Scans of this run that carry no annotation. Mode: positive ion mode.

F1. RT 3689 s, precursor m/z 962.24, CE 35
              m/z RelativeIntensity
===================================
           908.76              1000

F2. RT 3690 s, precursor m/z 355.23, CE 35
              m/z RelativeIntensity
===================================
           123.17                45
           153.05                52
           187.11               148
           196.80                42
           211.25                48
           241.25                28
           261.49                30
           297.23                31
           313.28                89
           313.95               700
           325.55                28
           327.18               184
           337.20              1000
           338.58                43

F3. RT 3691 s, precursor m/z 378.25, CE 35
              m/z RelativeIntensity
===================================
           120.94               100
           159.07                51
           173.13                90
           191.09               148
           207.04               124
           232.23                66
           254.22                64
           284.47                50
           298.41               130
           309.05                57
           343.11              1000
           347.19                79
           360.23               359
           361.16               321

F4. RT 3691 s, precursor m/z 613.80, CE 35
              m/z RelativeIntensity
===================================
           433.86               555
           440.49               258
           441.30                86
           472.13               522
           506.66               757
           530.52               101
           556.13                86
           585.58               131
           595.70              1000
           611.22               436

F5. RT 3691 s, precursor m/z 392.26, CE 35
              m/z RelativeIntensity
===================================
           126.80               227
           149.08              1000
           150.20               798
           166.88               721
           173.12               176
           175.05               173
           187.42               228
           216.24               225
           279.70               399
           280.44               216
           342.21               213
           356.84               275
           363.87               314
           374.34               277

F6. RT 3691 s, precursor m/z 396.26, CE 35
              m/z RelativeIntensity
===================================
           123.22               436
           185.30               320
           212.29               485
           238.14               386
           321.84               149
           332.29               210
           347.11               248
           350.91               242
           354.89               311
           360.33               276
           365.07               367
           378.48              1000
           379.34               222
           381.23               160

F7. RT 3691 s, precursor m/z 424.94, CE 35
              m/z RelativeIntensity
===================================
           220.13               126
           255.94                97
           261.36               196
           293.99               116
           309.36               208
           351.11                94
           357.07                91
           378.63               296
           389.22               216
           395.55               117
           406.27               576
           407.19              1000
           408.18                93
           411.90               132

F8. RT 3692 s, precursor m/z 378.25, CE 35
              m/z RelativeIntensity
===================================
           122.92               406
           145.19               260
           185.21               184
           213.06               198
           243.15               219
           249.20               276
           255.14               224
           270.30               338
           290.25               199
           291.20               188
           342.39               318
           343.07               385
           360.32               990
           361.14              1000

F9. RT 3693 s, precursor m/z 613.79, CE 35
              m/z RelativeIntensity
===================================
           183.01               120
           349.33               621
           369.03               348
           381.94               188
           481.55               491
           513.38              1000
           517.71               754
           550.56               571
           559.11               229
           576.01               171
           595.60               206
           596.36               870
           602.54               119

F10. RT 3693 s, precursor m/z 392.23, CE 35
              m/z RelativeIntensity
===================================
           149.06              1000
           150.07               873
           224.47               270
           229.04               231
           259.80               118
           261.42               643
           279.15               796
           279.90               728
           315.29               121
           318.21               182
           339.17               350
           343.21               249
           356.06               550
           374.53               999

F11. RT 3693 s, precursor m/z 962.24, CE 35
              m/z RelativeIntensity
===================================
           825.77              1000

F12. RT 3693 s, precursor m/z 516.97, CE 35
              m/z RelativeIntensity
===================================
           179.10               285
           250.93               386
           295.17               288
           309.20               503
           352.64               917
           409.43               283
           443.27               408
           473.17               465
           475.82               590
           481.26               532
           482.22               429
           499.02              1000
           499.75               267
           502.07               271

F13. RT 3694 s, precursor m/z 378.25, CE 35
              m/z RelativeIntensity
===================================
           121.09               342
           126.91               258
           148.86               203
           175.13               295
           188.93               506
           207.48               237
           215.40               206
           230.86               207
           314.75               205
           337.03               204
           342.62              1000
           359.99               313
           360.91               580
           378.14               447

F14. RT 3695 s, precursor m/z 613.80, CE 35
              m/z RelativeIntensity
===================================
           236.29               148
           264.44               165
           436.30               166
           441.31                92
           454.95               137
           499.20               193
           540.01               122
           545.47                77
           551.48               247
           578.32               459
           585.66               127
           595.64              1000

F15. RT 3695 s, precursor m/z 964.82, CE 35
              m/z RelativeIntensity
===================================
           325.12              1000
           436.91               468

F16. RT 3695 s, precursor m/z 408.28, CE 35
              m/z RelativeIntensity
===================================
           168.64               154
           171.20               111
           174.82               323
           241.32               243
           283.37               157
           302.60               144
           319.45               132
           340.96                96
           348.50               517
           363.84               115
           377.33                89
           390.49              1000
           391.33               927
           408.67               373

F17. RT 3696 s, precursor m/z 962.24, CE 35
              m/z RelativeIntensity
===================================
           375.77               369
           683.76               501
           926.72              1000

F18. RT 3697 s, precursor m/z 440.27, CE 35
              m/z RelativeIntensity
===================================
           226.04               290
           229.33               679
           261.16               495
           268.29               683
           297.34               240
           356.80               285
           371.33               332
           373.21               713
           381.10               743
           398.62               433
           404.06               352
           404.95               439
           422.16              1000
           423.42               189

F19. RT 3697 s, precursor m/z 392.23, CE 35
              m/z RelativeIntensity
===================================
           148.95               872
           149.82               323
           155.08               368
           166.83               712
           248.73               303
           279.18               957
           279.90               473
           288.56               411
           321.62               299
           342.96               758
           356.90               522
           374.05              1000
           375.09               513
           391.93               330

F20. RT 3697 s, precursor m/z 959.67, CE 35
              m/z RelativeIntensity
===================================
           460.38               674
           465.67               140
           941.24              1000

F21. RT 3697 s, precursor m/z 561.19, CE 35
              m/z RelativeIntensity
===================================
           318.19               496
           338.35               146
           398.51               705
           401.44               378
           425.97               502
           458.59               230
           463.95               559
           479.71               853
           503.11               224
           514.64              1000

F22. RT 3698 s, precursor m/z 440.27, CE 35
              m/z RelativeIntensity
===================================
           154.98               385
           173.18               263
           175.29               363
           236.93               227
           273.09               243
           353.43               356
           365.81               299
           399.54               250
           404.13               291
           405.07               294
           422.38               769
           423.38              1000
           431.25               375
           432.04               724

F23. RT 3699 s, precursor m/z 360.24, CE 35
              m/z RelativeIntensity
===================================
           175.09               187
           192.99               189
           199.13               275
           231.06               259
           248.96               217
           271.35               515
           275.35               355
           289.18               522
           311.22               368
           324.24               287
           325.11               876
           341.49               237
           342.18              1000
           343.11               523

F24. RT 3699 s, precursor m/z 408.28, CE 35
              m/z RelativeIntensity
===================================
           193.14               246
           251.16               252
           342.98               436
           349.62               246
           355.44               274
           367.14               932
           368.73               318
           370.31               296
           372.20               444
           380.51               305
           389.78               746
           390.58              1000
           391.42               930
           399.96               283

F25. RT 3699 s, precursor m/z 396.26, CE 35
              m/z RelativeIntensity
===================================
           146.71               194
           246.86               251
           259.18               196
           265.16               157
           327.08               104
           335.47               155
           360.74               365
           377.40                90
           378.30              1000
           379.24               292
           384.98               415
           386.14               127

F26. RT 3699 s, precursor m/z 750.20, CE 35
              m/z RelativeIntensity
===================================
           731.60               591
           737.66              1000

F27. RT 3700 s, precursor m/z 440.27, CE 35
              m/z RelativeIntensity
===================================
           182.98               582
           203.16               669
           212.82               424
           242.86               553
           311.19               463
           313.27               380
           367.09               376
           369.27               778
           394.46               500
           399.51               592
           407.71               450
           417.19               510
           421.86              1000
           423.31               460

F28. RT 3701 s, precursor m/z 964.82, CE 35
              m/z RelativeIntensity
===================================
           600.61               667
           821.18              1000

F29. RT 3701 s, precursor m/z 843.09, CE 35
              m/z RelativeIntensity
===================================
           560.19              1000
           570.95               387
           727.31               945
           824.37               531

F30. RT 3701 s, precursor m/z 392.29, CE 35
              m/z RelativeIntensity
===================================
           141.12               130
           146.96               137
           149.02              1000
           149.97               833
           161.32               133
           167.02               209
           186.98               136
           261.84               223
           278.86               276
           280.00               719
           342.68               154
           346.29               185
           374.53               333
           375.27               142

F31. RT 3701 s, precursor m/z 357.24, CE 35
              m/z RelativeIntensity
===================================
           245.24                22
           315.91                45
           321.21               116
           339.29              1000

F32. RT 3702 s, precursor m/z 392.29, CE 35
              m/z RelativeIntensity
===================================
           149.09               353
           149.94               703
           167.03               234
           211.07               218
           265.50               336
           278.91               480
           280.08              1000
           320.19               364
           325.25               177
           346.12               167
           356.93               173
           374.37               737
           375.09               976
           382.97               234

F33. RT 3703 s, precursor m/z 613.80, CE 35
              m/z RelativeIntensity
===================================
           191.01               109
           252.89               348
           277.19               144
           295.31               209
           323.23                86
           335.09               198
           499.11               531
           505.34               328
           569.82              1000
           576.22               348
           596.44               231
           597.13               373

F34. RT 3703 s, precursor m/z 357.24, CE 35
              m/z RelativeIntensity
===================================
           113.08                23
           211.30                97
           263.08                48
           282.26                31
           311.13                52
           315.23                59
           316.07                23
           321.51                62
           339.28              1000

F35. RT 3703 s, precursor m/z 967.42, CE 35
              m/z RelativeIntensity
===================================
           374.54               570
           573.53              1000
           684.24               275
           745.88               451
           851.55               498
           945.05               880

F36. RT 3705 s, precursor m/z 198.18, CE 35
              m/z RelativeIntensity
===================================
            81.05               781
            82.98               618
            96.98              1000
            99.99               653
           109.11               278
           114.13               701
           120.98               658
           123.11               281
           125.07               281
           128.06               325
           139.05               267
           142.07               462
           156.92               385
           180.13               961

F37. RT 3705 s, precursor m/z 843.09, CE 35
              m/z RelativeIntensity
===================================
           553.05              1000
           681.41               966
           752.64               898
           784.97               563
           798.41               912
           801.54               449
           818.83               694
           824.31               471

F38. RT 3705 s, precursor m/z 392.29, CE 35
              m/z RelativeIntensity
===================================
           121.00               260
           149.01               546
           150.03               550
           168.00               315
           168.94               309
           231.33               321
           261.55               318
           279.00               360
           279.95              1000
           313.20               249
           321.16               324
           325.20               537
           342.91               273
           357.15               318

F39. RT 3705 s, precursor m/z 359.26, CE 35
              m/z RelativeIntensity
===================================
           149.03                39
           161.27                47
           186.93                54
           251.18               178
           255.43                36
           263.19                94
           267.44                54
           310.12                47
           313.11                96
           318.06                83
           323.34                52
           332.77                87
           340.76                33
           341.37              1000

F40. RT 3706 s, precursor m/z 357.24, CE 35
              m/z RelativeIntensity
===================================
           290.32                42
           312.58                27
           315.38                22
           334.12                26
           339.24              1000

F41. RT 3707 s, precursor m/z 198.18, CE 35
              m/z RelativeIntensity
===================================
            68.93               604
            80.96               417
            82.91               990
            93.09               413
            95.05               248
            96.93               928
            99.93              1000
           106.87               806
           109.05               472
           111.06               330
           113.86               375
           128.01               242
           137.90               388
           180.11               587

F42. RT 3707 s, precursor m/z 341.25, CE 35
              m/z RelativeIntensity
===================================
           135.15                21
           164.89                44
           207.04                29
           231.00                27
           247.25                46
           253.23                22
           292.16                24
           299.50                50
           305.19                36
           323.23              1000
           324.14                35

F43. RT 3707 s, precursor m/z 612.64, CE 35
              m/z RelativeIntensity
===================================
           280.14               264
           282.97               136
           333.23               108
           354.45               122
           399.99               728
           458.31               126
           479.50               404
           486.49               551
           554.10               108
           580.22               339
           594.40               305
           595.36              1000
           610.93               377
           612.55               275

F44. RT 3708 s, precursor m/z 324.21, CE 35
              m/z RelativeIntensity
===================================
           212.13                24
           268.20              1000

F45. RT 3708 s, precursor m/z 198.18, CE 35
              m/z RelativeIntensity
===================================
            69.01               390
            83.02              1000
            85.93               371
            92.91               551
            94.94               722
            97.03               743
           100.15               630
           107.03               392
           110.80               607
           114.03               365
           120.87               648
           125.04               490
           128.15               410
           156.02               447

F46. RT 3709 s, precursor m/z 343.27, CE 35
              m/z RelativeIntensity
===================================
           120.97                24
           179.12                24
           230.99                24
           302.29                32
           307.36               103
           325.26              1000

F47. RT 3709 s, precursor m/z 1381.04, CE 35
              m/z RelativeIntensity
===================================
           830.37               693
          1044.63               635
          1120.74               691
          1362.95              1000

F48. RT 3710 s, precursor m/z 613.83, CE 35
              m/z RelativeIntensity
===================================
           267.16               261
           353.02               240
           397.24              1000
           452.96               344
           458.34               366
           524.42               500
           529.25               801
           596.39               253

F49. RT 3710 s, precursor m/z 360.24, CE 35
              m/z RelativeIntensity
===================================
           195.33               139
           209.27               143
           215.15               153
           231.26               195
           270.92               213
           289.30               377
           311.17               336
           314.74               158
           318.48               224
           319.25               194
           324.64               461
           325.28               223
           341.90               783
           342.81              1000

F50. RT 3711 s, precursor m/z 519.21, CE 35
              m/z RelativeIntensity
===================================
           213.81               460
           267.96              1000
           320.82               495
           341.48               339
           342.16               565
           357.49               561
           370.30               339
           371.45               300
           387.10               458
           443.24               897
           449.17               893
           452.45               552
           459.55               443
           501.43               887

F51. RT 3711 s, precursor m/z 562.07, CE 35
              m/z RelativeIntensity
===================================
           234.33               766
           237.27               542
           442.72               456
           491.33               972
           517.59              1000
           543.44               825
           548.34               759

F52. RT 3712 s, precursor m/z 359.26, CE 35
              m/z RelativeIntensity
===================================
           135.18                33
           180.10                29
           217.00                52
           227.14                32
           251.36                69
           287.06                42
           296.40                30
           313.31                75
           318.26                38
           323.36               104
           331.34                39
           341.21              1000
           342.23                28
           359.27                46

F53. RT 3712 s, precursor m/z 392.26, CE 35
              m/z RelativeIntensity
===================================
           149.04              1000
           150.02               486
           167.02               435
           174.95               149
           259.55               191
           261.76               177
           269.25               169
           278.97               216
           279.99               405
           291.42               203
           343.16               214
           357.35               217
           360.74               173
           374.53               588

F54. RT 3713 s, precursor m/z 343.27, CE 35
              m/z RelativeIntensity
===================================
           250.99                22
           258.23                28
           272.81                26
           294.41                23
           298.24                66
           325.34              1000

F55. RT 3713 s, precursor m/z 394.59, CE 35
              m/z RelativeIntensity
===================================
           142.59               594
           150.74               261
           168.16               357
           261.04               419
           326.71               291
           353.30               726
           363.17               839
           376.72              1000
           377.35               631

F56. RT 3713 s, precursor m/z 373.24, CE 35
              m/z RelativeIntensity
===================================
           156.93               193
           230.05               287
           233.35               145
           257.01               131
           285.56               190
           291.55               170
           295.10               130
           324.23               450
           327.14               326
           331.34               198
           337.16               557
           339.18               193
           355.20              1000
           356.22               182

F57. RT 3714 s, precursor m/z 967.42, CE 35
              m/z RelativeIntensity
===================================
           430.68              1000
           959.31               759

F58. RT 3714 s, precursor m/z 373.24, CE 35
              m/z RelativeIntensity
===================================
           185.28                90
           197.03               110
           229.16                87
           265.05               116
           281.15               202
           285.09               114
           301.38                83
           310.40                83
           324.01               137
           337.49               123
           339.44                94
           354.71               385
           355.36              1000
           356.36               297

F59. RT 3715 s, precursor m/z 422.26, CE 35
              m/z RelativeIntensity
===================================
           158.82               235
           197.09               287
           265.07               293
           271.38               162
           275.26               399
           281.38               384
           351.29               603
           358.19               438
           370.96               341
           381.11               308
           386.86              1000
           391.03               878
           404.31               538
           405.26               843

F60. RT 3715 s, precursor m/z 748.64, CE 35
              m/z RelativeIntensity
===================================
           317.41               294
           648.23               498
           730.65               499
           748.59              1000

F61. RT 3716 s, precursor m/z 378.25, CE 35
              m/z RelativeIntensity
===================================
           157.21               239
           202.91               244
           216.72               201
           223.07               178
           247.23               188
           257.04               157
           289.02               501
           293.76               318
           320.06               330
           337.42               256
           342.07               184
           342.92               331
           360.37               699
           361.16              1000

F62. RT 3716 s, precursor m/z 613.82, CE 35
              m/z RelativeIntensity
===================================
           259.34               380
           301.96               342
           309.24               299
           351.19               168
           383.52               880
           551.49               932
           595.23              1000
           596.41               383

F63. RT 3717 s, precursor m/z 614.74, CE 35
              m/z RelativeIntensity
===================================
           375.51               391
           381.13               627
           531.19               890
           570.37               193
           582.01              1000
           597.24               766

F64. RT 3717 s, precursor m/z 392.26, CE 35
              m/z RelativeIntensity
===================================
           120.94               427
           145.25               425
           148.97              1000
           150.09               813
           179.11               309
           203.01               542
           217.07               261
           221.06               236
           279.55               635
           320.01               976
           342.35               836
           343.29               810
           354.31               338
           356.17               274

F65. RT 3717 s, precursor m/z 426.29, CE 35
              m/z RelativeIntensity
===================================
           180.26               826
           181.11               253
           237.23               803
           326.77              1000
           337.51               255
           346.18               358
           407.84               532
           409.33               275

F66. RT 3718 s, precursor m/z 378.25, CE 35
              m/z RelativeIntensity
===================================
           127.07                99
           144.94               231
           155.04               138
           203.25                82
           205.11               153
           221.37               115
           288.51               402
           295.23                86
           328.99               100
           342.50               436
           343.20               214
           346.71               287
           359.98               423
           361.10              1000

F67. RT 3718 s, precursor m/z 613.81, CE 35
              m/z RelativeIntensity
===================================
           197.29               231
           249.17               143
           342.53               404
           400.83               437
           410.53               380
           509.64               397
           512.16               703
           518.27               379
           540.57               245
           555.38               198
           568.76               470
           580.94               499
           594.84               812
           595.97              1000

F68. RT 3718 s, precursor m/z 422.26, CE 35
              m/z RelativeIntensity
===================================
           159.18               294
           269.08               170
           278.27               209
           283.35               251
           284.91               292
           293.39               164
           337.28               257
           339.16               171
           355.20               167
           369.06               245
           385.86               358
           387.04              1000
           391.11               772
           404.32               468

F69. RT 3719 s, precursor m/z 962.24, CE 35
              m/z RelativeIntensity
===================================
           761.11               303
           915.99               167
           943.47               174
           944.30              1000
           947.70               284

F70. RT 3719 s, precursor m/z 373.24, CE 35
              m/z RelativeIntensity
===================================
           158.98               233
           213.17               150
           214.80               102
           218.87               723
           227.22               207
           239.42               250
           279.00               229
           281.28               396
           309.12               311
           310.21               191
           322.59               236
           337.21               473
           350.13               254
           355.22              1000

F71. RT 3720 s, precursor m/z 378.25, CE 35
              m/z RelativeIntensity
===================================
           124.94               202
           127.04               433
           137.06               613
           173.07               394
           183.22               282
           207.27               337
           251.11               298
           264.32               346
           289.15               202
           310.34               218
           328.69               199
           343.12              1000
           360.21               838
           361.07               925

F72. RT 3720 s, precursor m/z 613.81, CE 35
              m/z RelativeIntensity
===================================
           297.57               489
           325.08               338
           351.46               262
           439.26               446
           462.56               212
           473.38               505
           489.41               154
           533.78               211
           536.89               384
           549.22               322
           568.93               132
           571.21              1000
           595.18               216
           596.98               372

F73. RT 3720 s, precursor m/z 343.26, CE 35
              m/z RelativeIntensity
===================================
           223.39                27
           307.05                70
           308.40                22
           325.27              1000
           325.96                27
           334.28                24

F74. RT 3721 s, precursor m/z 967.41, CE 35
              m/z RelativeIntensity
===================================
           707.02               271
           818.80               122
           926.30               446
           967.49              1000

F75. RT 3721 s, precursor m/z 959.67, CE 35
              m/z RelativeIntensity
===================================
           739.03               928
           941.32              1000

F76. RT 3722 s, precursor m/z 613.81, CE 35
              m/z RelativeIntensity
===================================
           345.03               202
           371.93               337
           471.97               665
           528.42               511
           540.65               423
           554.36               529
           554.98              1000
           556.49               186
           567.85               197
           570.38               204
           590.64               519
           594.83               720
           596.23               451
           605.65               312

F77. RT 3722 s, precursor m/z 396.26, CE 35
              m/z RelativeIntensity
===================================
           198.11               160
           205.45               204
           221.15               243
           259.04               160
           277.73               364
           309.94               119
           334.17               110
           336.23               312
           339.26               201
           347.02               272
           354.44               166
           360.92               411
           377.61               509
           378.29              1000

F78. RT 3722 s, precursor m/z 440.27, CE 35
              m/z RelativeIntensity
===================================
           142.23               160
           162.83               239
           175.30               172
           239.12               165
           255.01               186
           283.27               185
           299.18               230
           353.29               204
           382.57               350
           387.19               651
           391.31               138
           404.97               202
           421.21               238
           422.25              1000

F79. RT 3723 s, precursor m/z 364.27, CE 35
              m/z RelativeIntensity
===================================
           119.20               121
           123.13                74
           129.04               116
           157.19               264
           191.17               155
           219.08               142
           235.41               182
           280.82               253
           293.14               121
           319.85               270
           333.96               400
           346.02              1000
           347.05               480
           349.02                79

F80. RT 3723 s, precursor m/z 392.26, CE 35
              m/z RelativeIntensity
===================================
           121.05               198
           140.88               223
           148.94               537
           149.92               975
           165.08               236
           183.05               374
           219.14               669
           221.02               274
           261.97               344
           279.94              1000
           309.14               259
           360.28               412
           374.45               758
           375.29               728

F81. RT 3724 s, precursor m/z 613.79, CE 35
              m/z RelativeIntensity
===================================
           355.23               422
           359.22               364
           371.45               617
           381.45               312
           411.59               399
           547.19               431
           559.85              1000
           566.31               352
           567.76               318
           571.84               389
           577.22               339
           594.97               708
           595.96               460
           602.84               307

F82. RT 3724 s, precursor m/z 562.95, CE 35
              m/z RelativeIntensity
===================================
           220.04               978
           301.42               287
           312.65               530
           335.66               392
           444.35               154
           453.35               405
           461.28               183
           477.92               858
           509.52               228
           526.35               125
           544.31              1000

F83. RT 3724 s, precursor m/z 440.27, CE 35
              m/z RelativeIntensity
===================================
           113.29               258
           156.91               610
           173.30               152
           211.00               164
           224.17               193
           243.44               142
           336.38               264
           339.26               172
           346.04               518
           353.41               306
           369.16               129
           387.16              1000
           419.80               801
           422.23               366

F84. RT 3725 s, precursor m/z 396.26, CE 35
              m/z RelativeIntensity
===================================
           113.30                96
           217.05                96
           310.37               714
           347.00                88
           351.72               122
           360.39               598
           378.28              1000
           379.49               622
           387.03               573

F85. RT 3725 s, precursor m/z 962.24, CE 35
              m/z RelativeIntensity
===================================
           324.44               251
           422.11               311
           813.46               132
           840.44               196
           907.87                93
           938.41              1000

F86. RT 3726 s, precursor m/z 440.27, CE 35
              m/z RelativeIntensity
===================================
           245.18               133
           267.27               200
           297.21               175
           321.54               181
           386.85               449
           387.55               140
           394.56               238
           404.14               171
           405.38               128
           407.61               187
           412.18               503
           422.02              1000
           423.12               305
           431.34               205

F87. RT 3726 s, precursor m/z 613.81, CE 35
              m/z RelativeIntensity
===================================
           265.20               409
           306.43               378
           320.85               366
           437.69               211
           550.22               282
           560.70               373
           561.73               431
           566.96               381
           568.15               904
           585.05               246
           591.51              1000
           595.29               465
           603.92               233
           604.71               757

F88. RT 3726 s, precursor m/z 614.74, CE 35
              m/z RelativeIntensity
===================================
           439.25               355
           448.25               173
           450.54               689
           456.36               562
           549.90               343
           596.00               464
           596.86              1000

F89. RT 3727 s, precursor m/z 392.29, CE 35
              m/z RelativeIntensity
===================================
           136.65               141
           146.97               129
           149.00              1000
           150.04               184
           152.66               124
           166.96               259
           167.95               314
           278.90               354
           301.13               160
           329.42               128
           343.09               419
           356.62               146
           361.18               247
           363.09               150

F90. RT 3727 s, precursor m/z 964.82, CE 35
              m/z RelativeIntensity
===================================
           706.25               833
           929.21              1000

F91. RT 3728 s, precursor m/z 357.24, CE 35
              m/z RelativeIntensity
===================================
           177.27                29
           217.19                22
           243.49                28
           251.03                22
           253.13                24
           263.61                24
           283.04                23
           303.47                22
           311.33                23
           315.80                95
           321.43               131
           329.11                21
           339.27              1000
           348.08                93

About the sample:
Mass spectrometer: LTQ-FT (Thermo Fisher Scientific)
Sample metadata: blank or medium control
Data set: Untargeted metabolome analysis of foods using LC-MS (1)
